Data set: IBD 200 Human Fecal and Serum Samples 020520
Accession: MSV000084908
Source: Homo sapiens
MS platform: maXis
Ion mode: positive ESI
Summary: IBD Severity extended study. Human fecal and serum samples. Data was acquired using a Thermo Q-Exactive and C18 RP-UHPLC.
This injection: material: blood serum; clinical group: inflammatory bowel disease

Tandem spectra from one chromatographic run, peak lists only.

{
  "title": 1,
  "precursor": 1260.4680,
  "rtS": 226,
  "ms2": [[1260.4772,1.00],[644.0089,0.07],[870.3372,0.03],[1129.1765,0.02]]
}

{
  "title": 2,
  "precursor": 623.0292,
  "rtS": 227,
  "ms2": [[623.0322,1.00],[540.0054,0.68],[477.9897,0.30],[558.0191,0.21],[393.9710,0.15],[475.9928,0.13],[120.0816,0.10],[455.9873,0.10],[415.9731,0.10],[413.9793,0.09],[541.0106,0.06],[166.0857,0.06],[289.9433,0.06],[331.9541,0.05]]
}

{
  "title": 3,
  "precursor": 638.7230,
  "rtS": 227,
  "ms2": [[638.7228,1.00],[120.0826,0.12],[565.1899,0.12],[454.1459,0.08],[565.6959,0.06],[630.2201,0.06],[448.1429,0.06],[566.1901,0.05],[482.6570,0.05],[491.6567,0.05],[382.1783,0.04],[313.1577,0.04],[483.1510,0.03],[602.0265,0.03]]
}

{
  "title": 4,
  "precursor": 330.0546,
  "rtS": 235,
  "ms2": [[156.0775,1.00],[311.0845,0.78],[108.0448,0.67],[174.0924,0.65],[156.0137,0.50],[313.2126,0.45],[137.0084,0.38],[93.0639,0.33],[255.1136,0.32],[173.0600,0.25],[180.9836,0.25],[214.0829,0.24],[148.0824,0.24]]
}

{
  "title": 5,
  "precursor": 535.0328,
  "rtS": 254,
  "ms2": [[302.9882,1.00],[348.9746,0.61],[188.0754,0.40],[293.9595,0.17],[301.9820,0.16],[347.9759,0.16],[349.9773,0.13],[303.9848,0.08],[294.9710,0.07],[278.9822,0.07],[535.0352,0.07],[183.9512,0.06],[143.0708,0.06],[291.9600,0.06]]
}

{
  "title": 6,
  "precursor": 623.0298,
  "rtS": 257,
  "ms2": [[623.0310,1.00],[540.0062,0.84],[477.9886,0.30],[558.0177,0.26],[475.9930,0.17],[393.9720,0.13],[455.9876,0.11],[541.0100,0.08],[331.9559,0.07],[457.9873,0.07],[413.9801,0.06],[415.9783,0.06],[351.9602,0.05],[353.9529,0.04]]
}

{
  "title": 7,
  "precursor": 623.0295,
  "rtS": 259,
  "ms2": [[623.0322,1.00],[540.0061,0.90],[558.0181,0.31],[477.9900,0.27],[475.9940,0.18],[455.9870,0.14],[413.9746,0.11],[541.0048,0.10],[415.9716,0.09],[393.9710,0.09],[457.9833,0.07],[351.9614,0.06],[478.9893,0.05],[559.0222,0.05]]
}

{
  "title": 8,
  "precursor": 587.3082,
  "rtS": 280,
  "ms2": [[331.1439,1.00],[313.1326,0.75],[587.3091,0.22],[314.1374,0.14],[332.1479,0.14],[333.1436,0.05],[227.0593,0.04],[263.0800,0.04],[245.0722,0.03],[313.0863,0.03],[261.0421,0.02],[251.0889,0.02]]
}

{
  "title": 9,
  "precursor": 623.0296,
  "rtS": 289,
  "ms2": [[623.0320,1.00],[540.0052,0.68],[477.9903,0.26],[558.0183,0.19],[414.3047,0.11],[455.9900,0.11],[541.0095,0.09],[475.9920,0.08],[393.9690,0.05],[457.9834,0.05],[413.9797,0.05],[351.9623,0.04],[415.9742,0.04]]
}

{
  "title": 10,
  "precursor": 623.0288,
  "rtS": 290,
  "ms2": [[623.0321,1.00],[540.0064,0.79],[477.9912,0.31],[414.3031,0.27],[558.0184,0.24],[393.9718,0.18],[455.9864,0.17],[475.9932,0.17],[413.9775,0.10],[541.0048,0.09],[339.2727,0.08],[415.9737,0.07],[331.9536,0.06],[351.9629,0.06]]
}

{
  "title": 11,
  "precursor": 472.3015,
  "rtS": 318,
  "ms2": [[472.3035,1.00],[454.2918,0.13],[469.2811,0.05],[395.2289,0.05],[413.2417,0.04],[455.2928,0.04],[99.9881,0.04],[430.4041,0.04],[328.9565,0.04],[123.9661,0.03],[184.2085,0.03]]
}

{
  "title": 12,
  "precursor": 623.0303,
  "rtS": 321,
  "ms2": [[623.0325,1.00],[540.0065,0.78],[477.9903,0.23],[558.0193,0.19],[393.9707,0.13],[455.9889,0.12],[415.9731,0.11],[475.9946,0.11],[541.0120,0.09],[413.9751,0.09],[331.9561,0.08],[351.9642,0.06],[354.9401,0.03]]
}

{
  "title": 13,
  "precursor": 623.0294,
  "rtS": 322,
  "ms2": [[623.0324,1.00],[540.0068,0.82],[477.9876,0.26],[558.0154,0.24],[393.9711,0.13],[475.9966,0.12],[455.9872,0.11],[413.9780,0.10],[415.9720,0.09],[541.0138,0.09],[331.9553,0.07],[351.9621,0.07],[289.9425,0.05],[559.0235,0.04]]
}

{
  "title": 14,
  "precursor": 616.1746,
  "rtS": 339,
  "ms2": [[616.1771,1.00],[557.1606,0.38],[558.1669,0.22],[540.0135,0.14],[558.0212,0.12],[477.9893,0.09],[407.0091,0.06],[430.0382,0.06],[443.8289,0.06],[614.1854,0.06],[393.9568,0.05],[550.9582,0.05],[494.5936,0.05]]
}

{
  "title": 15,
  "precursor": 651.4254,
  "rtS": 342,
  "ms2": [[651.4294,1.00],[561.9385,0.05],[449.8236,0.04]]
}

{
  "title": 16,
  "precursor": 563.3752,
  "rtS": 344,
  "ms2": [[563.3779,1.00],[165.0989,0.03],[249.0216,0.03],[206.9229,0.03]]
}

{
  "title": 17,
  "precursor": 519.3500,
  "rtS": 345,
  "ms2": [[519.3519,1.00],[121.0673,0.05],[318.8910,0.05],[435.0235,0.04]]
}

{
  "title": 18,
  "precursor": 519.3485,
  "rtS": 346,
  "ms2": [[519.3481,1.00],[254.9364,0.05]]
}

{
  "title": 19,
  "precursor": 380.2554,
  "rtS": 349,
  "ms2": [[264.2695,1.00],[262.2556,0.16],[82.0661,0.15],[265.2759,0.10],[96.0808,0.08],[79.0564,0.04],[81.0718,0.04],[266.2737,0.04],[337.2041,0.04],[263.2567,0.04],[184.9441,0.03],[160.9319,0.03],[171.0697,0.03]]
}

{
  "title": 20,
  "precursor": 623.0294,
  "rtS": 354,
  "ms2": [[623.0316,1.00],[540.0076,0.77],[477.9896,0.29],[558.0183,0.26],[393.9738,0.16],[455.9866,0.12],[475.9938,0.11],[541.0134,0.11],[415.9766,0.09],[413.9791,0.07],[331.9553,0.07],[351.9627,0.05],[289.9436,0.04],[494.0059,0.04]]
}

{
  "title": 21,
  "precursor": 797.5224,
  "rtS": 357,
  "ms2": [[797.5212,1.00],[184.0741,0.19],[398.8378,0.07],[426.8453,0.06],[175.0384,0.05],[226.9523,0.05]]
}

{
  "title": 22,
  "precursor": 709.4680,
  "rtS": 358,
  "ms2": [[709.4690,1.00],[356.0211,0.05],[552.4724,0.05]]
}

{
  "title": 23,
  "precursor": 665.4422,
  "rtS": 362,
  "ms2": [[665.4481,1.00],[361.2747,0.04],[505.0206,0.04],[628.0151,0.04],[656.0619,0.04]]
}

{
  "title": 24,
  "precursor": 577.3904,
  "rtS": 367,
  "ms2": [[577.3904,1.00],[480.1937,0.04]]
}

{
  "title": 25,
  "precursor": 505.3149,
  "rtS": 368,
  "ms2": [[505.3191,1.00],[361.2748,0.16],[205.9089,0.05],[445.2360,0.05],[481.2625,0.05],[320.8723,0.05],[399.3020,0.04],[503.3091,0.04]]
}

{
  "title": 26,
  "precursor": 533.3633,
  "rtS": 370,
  "ms2": [[533.3665,1.00],[184.0770,0.08],[343.1864,0.08],[483.2471,0.05],[360.2791,0.05]]
}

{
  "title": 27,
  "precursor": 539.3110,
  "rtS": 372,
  "ms2": [[483.2489,1.00],[184.0756,0.96],[337.2747,0.40],[146.9825,0.40],[484.2564,0.11],[104.1067,0.07],[86.0967,0.07],[539.3164,0.07],[177.9979,0.07],[308.2572,0.05],[359.2628,0.05],[154.0000,0.04],[240.1049,0.04],[526.3405,0.04]]
}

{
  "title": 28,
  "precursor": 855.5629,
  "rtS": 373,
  "ms2": [[855.5627,1.00],[104.1074,0.11],[566.3165,0.07],[184.0786,0.05]]
}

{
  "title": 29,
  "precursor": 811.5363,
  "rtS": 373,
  "ms2": [[811.5338,1.00],[184.0741,0.60],[104.1072,0.05],[421.2275,0.05],[627.6272,0.05]]
}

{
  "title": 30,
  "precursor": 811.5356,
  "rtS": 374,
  "ms2": [[811.5389,1.00],[184.0748,0.43],[242.0496,0.04],[546.2465,0.04],[706.9576,0.04],[597.9510,0.04]]
}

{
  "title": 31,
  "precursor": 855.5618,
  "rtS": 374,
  "ms2": [[855.5629,1.00],[151.0119,0.05]]
}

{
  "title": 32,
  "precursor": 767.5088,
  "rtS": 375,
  "ms2": [[767.5132,1.00],[104.1107,0.06],[542.3134,0.03],[616.2778,0.03]]
}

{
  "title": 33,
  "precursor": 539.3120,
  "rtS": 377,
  "ms2": [[483.2491,1.00],[104.1083,0.73],[539.3140,0.25],[184.0753,0.21],[484.2518,0.15],[502.3300,0.09],[509.7761,0.08],[146.9831,0.05],[337.2762,0.04],[86.0979,0.03],[510.2773,0.03],[526.3282,0.03],[105.1108,0.02],[502.2552,0.02]]
}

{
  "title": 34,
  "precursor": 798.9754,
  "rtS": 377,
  "ms2": [[542.3224,1.00],[104.1082,0.57],[798.9792,0.33],[543.3295,0.31],[520.3429,0.22],[544.3402,0.19],[566.3320,0.19],[105.1117,0.14],[539.8142,0.12],[483.2606,0.08],[521.3526,0.07],[545.3375,0.07],[86.0996,0.06],[539.3269,0.05]]
}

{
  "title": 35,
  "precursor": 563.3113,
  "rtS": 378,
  "ms2": [[507.2489,1.00],[104.1081,0.63],[508.2541,0.19],[563.3123,0.16],[184.0759,0.09],[86.0971,0.05],[526.3271,0.05],[146.9828,0.05],[105.1130,0.03],[534.2825,0.03],[533.7790,0.03],[240.1029,0.02],[361.2686,0.02]]
}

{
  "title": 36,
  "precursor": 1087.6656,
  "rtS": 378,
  "ms2": [[544.3406,1.00],[104.1081,0.65],[1087.6725,0.53],[542.3190,0.39],[566.3219,0.30],[545.3506,0.23],[567.3281,0.18],[543.3273,0.10],[288.1626,0.09],[1085.6632,0.09],[546.3503,0.07],[289.1605,0.06],[521.3479,0.06],[520.3599,0.05]]
}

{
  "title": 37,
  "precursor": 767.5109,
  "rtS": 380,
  "ms2": [[767.5181,1.00],[104.1092,0.07],[615.1608,0.05],[547.1802,0.05],[611.4221,0.04],[765.3668,0.04],[568.0002,0.04]]
}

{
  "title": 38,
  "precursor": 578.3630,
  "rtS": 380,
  "ms2": [[578.3635,1.00],[518.3184,0.11],[104.1076,0.10],[201.1271,0.09],[177.1135,0.06],[575.8497,0.06],[519.3293,0.05],[145.1244,0.05],[449.6577,0.05],[295.1923,0.05]]
}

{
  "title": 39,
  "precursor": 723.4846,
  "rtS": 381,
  "ms2": [[723.4861,1.00],[518.3221,0.12],[104.1084,0.06],[185.0769,0.04],[184.0730,0.04],[608.2180,0.03],[520.3378,0.03],[353.4168,0.03],[519.3288,0.03]]
}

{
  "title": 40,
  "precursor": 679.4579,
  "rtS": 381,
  "ms2": [[679.4614,1.00],[104.1097,0.05],[518.3248,0.04],[146.9837,0.03],[240.0982,0.03]]
}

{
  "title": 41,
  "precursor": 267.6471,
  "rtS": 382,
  "ms2": [[184.0748,1.00],[125.0017,0.56],[162.9495,0.30],[240.1025,0.26],[180.9607,0.25],[104.1088,0.23],[86.0983,0.21],[136.9322,0.20],[181.0271,0.12],[118.9240,0.11],[112.9899,0.10],[131.0031,0.10],[98.9852,0.10],[166.0637,0.10]]
}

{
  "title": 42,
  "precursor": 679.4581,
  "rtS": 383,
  "ms2": [[679.4601,1.00],[346.0047,0.04],[357.2251,0.04]]
}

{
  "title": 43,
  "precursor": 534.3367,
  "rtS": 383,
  "ms2": [[534.3417,1.00],[531.3277,0.04],[130.8660,0.04],[478.0307,0.04],[184.0787,0.04]]
}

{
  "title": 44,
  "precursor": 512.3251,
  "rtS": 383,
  "ms2": [[512.3249,1.00],[104.1077,0.05],[509.3139,0.04],[184.0730,0.04],[377.2172,0.03]]
}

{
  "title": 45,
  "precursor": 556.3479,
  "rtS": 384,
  "ms2": [[556.3508,1.00],[554.0090,0.12],[554.3027,0.07],[442.9525,0.06]]
}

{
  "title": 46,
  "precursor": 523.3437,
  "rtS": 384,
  "ms2": [[184.0750,1.00],[520.3453,0.61],[521.3415,0.39],[104.1072,0.29],[502.3360,0.18],[203.1626,0.10],[185.0761,0.08],[104.0801,0.07],[489.3035,0.07],[462.2597,0.07],[303.0113,0.07],[478.9851,0.07],[159.1339,0.06],[338.6826,0.06]]
}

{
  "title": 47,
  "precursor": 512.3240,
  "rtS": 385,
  "ms2": [[512.3271,1.00],[83.0893,0.05],[335.7084,0.05],[468.3858,0.05],[147.1027,0.05],[509.3377,0.05],[414.0833,0.05],[373.1011,0.05],[509.8148,0.04]]
}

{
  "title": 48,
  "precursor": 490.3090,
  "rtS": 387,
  "ms2": [[490.3109,1.00],[184.0756,0.11],[104.1073,0.10],[151.0127,0.05],[487.3065,0.05],[145.1225,0.05],[478.3302,0.05],[477.2820,0.04],[407.9472,0.04],[268.1100,0.04],[358.2784,0.04],[487.8139,0.04]]
}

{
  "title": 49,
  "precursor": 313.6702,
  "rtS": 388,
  "ms2": [[184.0743,1.00],[112.9921,0.80],[104.1077,0.52],[296.0588,0.30],[158.0396,0.26],[131.0018,0.25],[295.1949,0.22],[268.1465,0.21],[240.1022,0.18],[277.1553,0.17],[162.9503,0.15],[252.9582,0.14],[256.0043,0.14],[125.0029,0.11]]
}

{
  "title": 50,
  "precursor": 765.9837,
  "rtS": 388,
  "ms2": [[518.3218,1.00],[104.1079,0.42],[763.4803,0.42],[762.9814,0.35],[519.3256,0.27],[763.9839,0.23],[515.3135,0.15],[459.2478,0.10],[764.4818,0.10],[515.8163,0.09],[496.3447,0.08],[520.3292,0.04],[105.1104,0.04],[497.3429,0.03]]
}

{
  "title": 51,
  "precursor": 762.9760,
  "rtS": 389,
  "ms2": [[518.3220,1.00],[184.0746,0.86],[104.1081,0.62],[760.5847,0.54],[762.9785,0.44],[519.3268,0.22],[515.3117,0.15],[496.3397,0.11],[515.8151,0.10],[459.2495,0.08],[86.0988,0.04],[185.0779,0.04],[485.7752,0.03],[759.6573,0.03]]
}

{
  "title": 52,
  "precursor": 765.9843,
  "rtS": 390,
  "ms2": [[518.3224,1.00],[104.1085,0.64],[763.4786,0.39],[762.9784,0.35],[519.3267,0.25],[763.9849,0.24],[496.3484,0.12],[515.3113,0.12],[459.2476,0.11],[515.8146,0.09],[762.5896,0.07],[184.0764,0.05],[516.3201,0.05],[105.1112,0.04]]
}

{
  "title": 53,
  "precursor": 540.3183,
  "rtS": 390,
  "ms2": [[104.1091,1.00],[540.3181,0.73],[510.7858,0.26],[184.0728,0.20],[485.2649,0.16],[511.2935,0.15],[478.3379,0.13],[86.0975,0.10],[529.3539,0.09],[481.2446,0.08],[528.3475,0.07],[502.2970,0.07],[509.2632,0.07],[339.2822,0.07]]
}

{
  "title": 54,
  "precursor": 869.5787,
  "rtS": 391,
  "ms2": [[869.5853,1.00],[104.1075,0.17],[569.3445,0.04],[126.0907,0.04]]
}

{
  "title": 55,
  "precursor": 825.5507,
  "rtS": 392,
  "ms2": [[825.5541,1.00],[104.1087,0.12],[189.1550,0.05],[545.3431,0.05],[674.8274,0.04]]
}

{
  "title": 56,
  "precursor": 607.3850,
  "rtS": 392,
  "ms2": [[607.3839,1.00],[104.1084,0.08],[560.3033,0.08],[544.3351,0.08],[561.3007,0.05],[605.3765,0.04],[89.0604,0.04],[333.1918,0.04],[501.2373,0.03],[398.0591,0.03],[605.8739,0.03],[523.5578,0.03],[103.0796,0.03]]
}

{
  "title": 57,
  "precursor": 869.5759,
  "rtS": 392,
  "ms2": [[869.5785,1.00],[104.1068,0.17],[561.3122,0.08],[58.9624,0.07],[544.3481,0.07],[89.0618,0.05],[486.2664,0.05]]
}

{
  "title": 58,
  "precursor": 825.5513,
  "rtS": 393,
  "ms2": [[825.5528,1.00],[104.1074,0.04],[504.3389,0.03]]
}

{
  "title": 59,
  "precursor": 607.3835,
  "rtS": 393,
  "ms2": [[607.3822,1.00],[544.3339,0.14],[159.1411,0.09],[89.0614,0.09],[104.1095,0.07],[605.4121,0.06],[504.2852,0.05],[318.2024,0.05],[604.8707,0.04]]
}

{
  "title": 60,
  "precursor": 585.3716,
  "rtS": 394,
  "ms2": [[585.3719,1.00],[133.0891,0.08],[525.1841,0.04],[583.3429,0.04],[582.3689,0.04],[519.3318,0.04],[103.0760,0.03],[524.2581,0.03],[558.0220,0.03],[422.7041,0.03],[526.2753,0.03],[104.1079,0.03],[327.2848,0.03]]
}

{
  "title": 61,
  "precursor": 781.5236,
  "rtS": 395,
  "ms2": [[781.5275,1.00],[184.0745,0.45],[185.0802,0.06],[104.1112,0.06],[146.9822,0.05],[598.5430,0.04],[159.1410,0.04],[723.4935,0.04],[722.5952,0.03],[505.3428,0.03],[593.3649,0.03],[599.5004,0.03]]
}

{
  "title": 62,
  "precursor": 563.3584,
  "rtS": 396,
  "ms2": [[563.3600,1.00],[475.2201,0.08],[457.2146,0.05],[104.1087,0.04],[133.0883,0.04],[560.1276,0.03],[189.1533,0.03],[519.2696,0.03],[545.3400,0.03],[398.9760,0.02],[504.3538,0.02]]
}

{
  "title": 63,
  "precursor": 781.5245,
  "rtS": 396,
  "ms2": [[781.5300,1.00],[184.0736,0.48],[723.4839,0.06],[146.9806,0.05],[599.5027,0.03]]
}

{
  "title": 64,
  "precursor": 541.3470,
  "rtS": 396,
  "ms2": [[541.3439,1.00],[485.2645,0.81],[104.1084,0.33],[486.2677,0.13],[89.0618,0.12],[538.8414,0.06],[539.3199,0.05],[200.9607,0.04],[520.3146,0.04],[133.0871,0.04],[146.9891,0.03],[212.9639,0.03],[252.1651,0.03],[339.2914,0.03]]
}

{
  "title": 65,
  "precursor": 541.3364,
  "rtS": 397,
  "ms2": [[485.2659,1.00],[104.1084,0.65],[541.3381,0.32],[486.2694,0.17],[511.7960,0.06],[146.9827,0.06],[339.2913,0.06],[504.3462,0.05],[86.0975,0.04],[512.2912,0.02],[504.2777,0.02],[512.7992,0.02],[105.1133,0.02]]
}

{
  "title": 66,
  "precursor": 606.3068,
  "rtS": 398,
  "ms2": [[104.1073,1.00],[504.2766,0.27],[606.3072,0.24],[485.2597,0.19],[560.3019,0.16],[545.3414,0.16],[544.3340,0.16],[486.2750,0.15],[457.2025,0.14],[561.3013,0.13],[321.2125,0.13],[475.2184,0.12],[458.2065,0.12],[446.2007,0.10]]
}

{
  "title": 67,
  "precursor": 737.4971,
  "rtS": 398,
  "ms2": [[737.5020,1.00],[104.1080,0.31],[184.0762,0.22],[544.3370,0.15],[485.2649,0.14],[593.1844,0.10],[605.1702,0.09],[185.0802,0.06],[545.3288,0.06],[193.1328,0.05],[600.5043,0.05],[126.0910,0.05],[463.2187,0.04],[506.2922,0.04]]
}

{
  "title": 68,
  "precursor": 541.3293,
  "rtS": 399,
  "ms2": [[485.2653,1.00],[104.1086,0.59],[486.2687,0.13],[504.3470,0.07],[511.7942,0.07],[339.2934,0.05],[146.9827,0.04],[505.3471,0.03],[512.2936,0.03],[86.0970,0.02],[504.2791,0.02],[105.1131,0.02]]
}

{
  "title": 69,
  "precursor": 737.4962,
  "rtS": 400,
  "ms2": [[737.4991,1.00],[599.5109,0.11],[184.0748,0.11],[587.1515,0.06],[104.1100,0.05],[544.3318,0.04],[703.9894,0.04],[503.3258,0.03],[313.2708,0.03]]
}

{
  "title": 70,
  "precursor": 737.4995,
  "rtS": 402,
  "ms2": [[737.5000,1.00],[184.0737,0.27],[599.5178,0.09],[600.5013,0.05],[588.6725,0.05]]
}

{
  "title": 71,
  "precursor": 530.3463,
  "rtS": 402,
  "ms2": [[513.3421,1.00],[257.1761,0.88],[427.2695,0.57],[514.3469,0.47],[343.2486,0.46],[171.1021,0.35],[258.1785,0.19],[473.2662,0.17],[239.1657,0.10],[189.1140,0.10],[389.3060,0.08],[428.2757,0.08],[344.2497,0.07],[125.0987,0.07]]
}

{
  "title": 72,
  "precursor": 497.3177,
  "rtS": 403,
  "ms2": [[497.3203,1.00],[184.0741,0.30],[104.1069,0.11],[478.3329,0.05],[495.3091,0.04],[184.0430,0.02]]
}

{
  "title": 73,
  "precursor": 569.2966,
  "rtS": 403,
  "ms2": [[569.2996,1.00],[184.0753,0.45],[313.1335,0.39],[104.1088,0.31],[331.1455,0.27],[483.2232,0.14],[511.2866,0.06],[245.0661,0.05],[551.2854,0.05],[467.2353,0.05],[86.0987,0.05]]
}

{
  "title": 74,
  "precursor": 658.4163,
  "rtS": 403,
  "ms2": [[658.4184,1.00],[104.1104,0.11],[544.3338,0.08],[555.9813,0.06],[545.3336,0.05],[490.3091,0.05],[147.1054,0.05],[513.4424,0.04],[588.0700,0.04],[145.1063,0.04],[655.3001,0.04]]
}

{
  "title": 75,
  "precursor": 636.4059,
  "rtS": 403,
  "ms2": [[636.4053,1.00],[575.3115,0.12],[591.2747,0.07],[633.3994,0.06],[193.1283,0.05],[145.1243,0.05],[184.0738,0.05],[353.1337,0.05],[467.5730,0.04],[549.0358,0.04],[551.4943,0.04]]
}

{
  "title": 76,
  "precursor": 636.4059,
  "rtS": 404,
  "ms2": [[636.4049,1.00],[133.0855,0.11],[147.1005,0.06],[633.3949,0.06],[591.2883,0.05],[189.1512,0.05],[376.0682,0.05],[184.0731,0.05],[101.0917,0.04]]
}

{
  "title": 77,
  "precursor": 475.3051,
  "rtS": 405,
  "ms2": [[475.3051,1.00],[472.2987,0.11],[252.8981,0.08],[377.0896,0.07],[342.7929,0.06],[281.0927,0.05]]
}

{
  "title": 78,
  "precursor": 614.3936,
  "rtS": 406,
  "ms2": [[614.3962,1.00],[133.0878,0.05],[89.0620,0.04],[147.1018,0.04],[177.1142,0.04],[337.2162,0.03],[193.1365,0.03]]
}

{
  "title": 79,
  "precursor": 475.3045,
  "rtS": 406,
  "ms2": [[475.3066,1.00],[473.3065,0.11],[472.7968,0.06],[472.3021,0.05],[408.3437,0.05],[343.2068,0.05],[446.4539,0.05]]
}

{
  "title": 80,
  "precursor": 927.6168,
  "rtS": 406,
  "ms2": [[927.6187,1.00],[104.1098,0.08],[132.9877,0.07],[673.8934,0.06]]
}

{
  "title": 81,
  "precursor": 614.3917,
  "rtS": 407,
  "ms2": [[614.3932,1.00],[193.1313,0.06],[611.3820,0.05],[612.3222,0.04],[611.2818,0.04],[89.0602,0.04],[237.1597,0.04],[295.1838,0.04],[523.0986,0.03]]
}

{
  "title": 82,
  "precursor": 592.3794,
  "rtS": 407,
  "ms2": [[592.3792,1.00],[104.1081,0.12],[133.0857,0.08],[532.3508,0.08],[301.1639,0.07],[589.8836,0.07],[530.3636,0.06],[87.0444,0.06],[590.2908,0.06],[589.4127,0.05],[548.2867,0.05],[417.1211,0.05]]
}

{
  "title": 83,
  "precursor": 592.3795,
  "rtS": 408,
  "ms2": [[592.3820,1.00],[133.0859,0.09],[184.0733,0.07],[589.3615,0.06],[89.0617,0.05],[589.8731,0.04],[535.4858,0.03]]
}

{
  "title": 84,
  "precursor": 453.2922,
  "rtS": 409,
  "ms2": [[453.2905,1.00],[89.0628,0.08],[312.3083,0.05],[413.2647,0.05]]
}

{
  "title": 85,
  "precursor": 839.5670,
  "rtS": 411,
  "ms2": [[839.5692,1.00],[184.0745,0.18],[782.5790,0.06],[325.6948,0.06],[362.8890,0.06],[230.9296,0.05]]
}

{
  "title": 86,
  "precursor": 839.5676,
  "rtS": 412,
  "ms2": [[839.5720,1.00],[184.0744,0.21],[439.1650,0.04],[293.1857,0.04],[653.5981,0.04],[777.5878,0.04],[836.6691,0.04],[782.5594,0.04],[677.6959,0.04]]
}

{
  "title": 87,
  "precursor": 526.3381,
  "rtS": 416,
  "ms2": [[526.3397,1.00],[184.0767,0.11],[523.3568,0.09],[342.3093,0.08],[524.6619,0.05],[523.8476,0.05],[89.0641,0.05],[348.1240,0.04],[341.3053,0.04],[426.3419,0.04],[286.9400,0.04],[524.3594,0.04],[129.0905,0.04],[211.0986,0.04]]
}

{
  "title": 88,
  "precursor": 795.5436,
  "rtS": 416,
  "ms2": [[795.5464,1.00],[184.0751,0.21],[489.9367,0.06],[429.7613,0.05]]
}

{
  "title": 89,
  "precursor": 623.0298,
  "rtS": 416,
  "ms2": [[623.0317,1.00],[540.0065,0.84],[558.0198,0.35],[477.9899,0.31],[475.9943,0.22],[393.9721,0.16],[413.9785,0.13],[455.9864,0.11],[415.9739,0.08],[351.9599,0.07],[184.0745,0.07],[541.0079,0.07],[269.9435,0.06],[331.9556,0.06]]
}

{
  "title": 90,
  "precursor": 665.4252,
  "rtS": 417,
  "ms2": [[665.4271,1.00],[147.1006,0.10],[101.0989,0.06],[133.0841,0.05],[89.0630,0.04],[159.1386,0.04],[229.1559,0.04]]
}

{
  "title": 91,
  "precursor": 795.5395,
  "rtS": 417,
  "ms2": [[795.5391,1.00],[184.0753,0.32],[101.0617,0.06],[395.2564,0.05],[731.0006,0.05],[710.6011,0.05]]
}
